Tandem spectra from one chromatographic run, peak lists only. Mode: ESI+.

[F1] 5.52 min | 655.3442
-----
[199.1273, 44]
[240.2346, 56]
[270.1160, 66]
[296.9405, 52]
[353.1035, 38]
[366.2919, 41]
[394.2288, 42]
[395.2672, 45]
[399.1672, 39]
[399.2819, 53]
[403.3296, 34]
[464.2399, 36]
[476.8634, 50]
[511.4326, 41]
[512.4114, 34]
[618.4200, 33]
[653.4251, 53]
[655.3353, 1000]
-----

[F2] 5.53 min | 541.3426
-----
[187.0518, 89]
[196.0810, 92]
[211.1280, 399]
[225.1439, 180]
[229.0558, 86]
[242.1550, 98]
[245.9388, 80]
[256.1384, 92]
[260.1631, 130]
[268.1711, 95]
[272.1942, 95]
[284.1748, 118]
[289.2041, 104]
[357.1876, 657]
[358.1868, 201]
[395.2715, 630]
[457.3440, 109]
[541.3345, 1000]
-----

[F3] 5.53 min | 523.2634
-----
[81.0707, 717]
[85.0317, 585]
[125.1326, 434]
[129.0993, 471]
[135.1061, 547]
[136.1230, 471]
[150.1343, 698]
[153.1293, 1000]
[167.1427, 886]
[168.1428, 679]
[169.1562, 453]
[171.1377, 698]
[185.1639, 453]
[221.0432, 453]
[269.0381, 547]
[357.1876, 623]
[482.8114, 453]
[521.3651, 830]
-----

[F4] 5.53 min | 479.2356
-----
[211.1492, 447]
[239.0998, 510]
[289.0198, 468]
[301.1621, 489]
[337.1424, 510]
[477.3196, 1000]
-----

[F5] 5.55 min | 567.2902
-----
[89.0631, 14]
[266.1602, 9]
[268.1710, 8]
[276.1520, 10]
[282.1797, 8]
[286.1877, 9]
[288.2076, 10]
[301.1068, 13]
[331.1419, 9]
[349.1556, 7]
[425.2139, 9]
[481.9154, 22]
[502.4468, 8]
[525.2455, 19]
[535.2703, 8]
[561.9473, 7]
[565.3835, 6]
[567.2821, 1000]
-----

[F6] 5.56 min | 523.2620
-----
[70.0744, 14]
[130.0643, 17]
[148.0873, 11]
[149.1363, 14]
[151.1356, 10]
[153.1277, 17]
[167.1431, 13]
[168.1463, 12]
[171.0683, 14]
[171.1308, 15]
[185.1523, 14]
[266.1082, 11]
[270.8183, 13]
[306.1603, 12]
[314.1640, 14]
[358.2967, 11]
[521.3476, 31]
[523.2550, 1000]
-----

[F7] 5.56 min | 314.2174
-----
[120.0517, 42]
[142.0687, 39]
[146.0621, 154]
[159.0669, 128]
[172.0785, 58]
[174.0541, 90]
[175.0628, 291]
[176.0683, 60]
[185.0829, 41]
[186.0590, 76]
[187.0566, 41]
[188.0714, 359]
[189.0757, 66]
[200.0814, 93]
[270.1474, 41]
[299.0751, 40]
[312.1956, 176]
[314.2129, 1000]
-----

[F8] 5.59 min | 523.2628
-----
[102.0909, 17]
[150.1342, 18]
[211.1108, 15]
[304.1114, 12]
[311.1095, 12]
[327.1175, 12]
[456.3081, 12]
[482.3488, 14]
[488.3026, 19]
[513.0604, 31]
[520.6010, 10]
[521.3505, 19]
[523.2551, 1000]
-----

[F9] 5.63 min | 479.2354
-----
[121.1084, 907]
[212.0668, 1000]
[251.0426, 1000]
[270.9648, 719]
[308.1273, 500]
[337.3175, 969]
[339.1110, 781]
-----

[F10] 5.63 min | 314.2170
-----
[93.0063, 108]
[130.0641, 98]
[146.0663, 269]
[158.0616, 164]
[159.0666, 377]
[160.0793, 115]
[174.0578, 216]
[175.0637, 1000]
[176.0682, 105]
[186.0558, 289]
[188.0722, 521]
[189.0740, 413]
[202.0750, 118]
[226.0844, 151]
[239.1191, 102]
[260.0599, 95]
[266.2743, 115]
[312.2017, 171]
-----

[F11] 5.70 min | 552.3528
-----
[135.1133, 109]
[153.1324, 66]
[169.0501, 94]
[171.1431, 76]
[187.0651, 53]
[197.0906, 58]
[211.1305, 450]
[239.1653, 158]
[263.0447, 76]
[272.1729, 61]
[357.1882, 661]
[385.2213, 133]
[409.2933, 1000]
[410.2887, 102]
[411.2166, 104]
[419.2124, 58]
[437.2318, 53]
[443.2687, 53]
-----

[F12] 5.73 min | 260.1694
-----
[132.0415, 24]
[146.0624, 110]
[147.0722, 90]
[148.0741, 40]
[158.0652, 18]
[159.0692, 25]
[174.0542, 35]
[175.0649, 453]
[176.0695, 65]
[183.0764, 20]
[186.0545, 52]
[187.0563, 19]
[188.0672, 54]
[212.0947, 22]
[244.1724, 21]
[253.0361, 22]
[258.1547, 46]
[260.1658, 1000]
-----

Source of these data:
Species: Pseudomonas aeruginosa
Mass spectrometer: microTOF LC
Strain: PA14
Genotype: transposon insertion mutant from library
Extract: ethyl acetate/methanol
Project: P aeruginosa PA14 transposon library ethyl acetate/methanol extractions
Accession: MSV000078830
